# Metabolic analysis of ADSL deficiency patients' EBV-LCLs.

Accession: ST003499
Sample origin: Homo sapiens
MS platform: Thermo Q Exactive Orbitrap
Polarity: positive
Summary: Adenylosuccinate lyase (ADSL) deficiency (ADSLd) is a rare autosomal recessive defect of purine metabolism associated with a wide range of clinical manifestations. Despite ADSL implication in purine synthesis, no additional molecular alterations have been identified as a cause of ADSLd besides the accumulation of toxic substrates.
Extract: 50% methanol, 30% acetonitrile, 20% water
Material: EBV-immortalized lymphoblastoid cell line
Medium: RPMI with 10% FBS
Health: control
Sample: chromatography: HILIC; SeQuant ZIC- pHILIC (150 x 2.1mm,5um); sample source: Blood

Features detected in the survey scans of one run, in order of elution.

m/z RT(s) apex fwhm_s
394.352 675 3.6e5 5
411.103 675 3.4e5 8
399.132 675 3.0e5 9
233.915 675 2.9e5 105
190.127 675 2.3e5 158
656.252 677 6.0e5 9
268.030 677 3.5e5 15
427.154 677 2.9e5 10
325.610 677 2.7e5 10
186.053 677 2.6e5 10
315.158 678 7.7e5 24
123.040 678 4.1e5 77
158.154 678 2.8e5 410
548.171 678 2.3e5 6
204.087 679 6.0e5 11
212.085 679 4.2e5 15
365.105 679 3.9e5 11
360.150 679 3.5e5 9
388.254 679 3.5e5 410
310.087 679 2.9e5 11
100.112 679 2.8e5 268
125.107 679 2.5e5 66
336.140 679 2.3e5 10
482.405 679 2.0e5 15
423.183 679 1.7e5 16
117.066 679 1.7e5 5
321.140 680 9.1e5 10
576.193 680 3.8e5 10
192.032 680 3.7e5 10
461.139 680 3.0e5 10
212.125 680 2.1e5 8
238.092 680 2.0e5 9
245.150 680 2.0e5 50
239.149 680 1.9e5 399
84.044 680 1.6e5 18
339.621 682 2.6e5 13
199.144 682 1.9e5 9
212.063 682 1.8e5 10
110.071 682 1.7e5 43
86.096 682 1.7e5 14
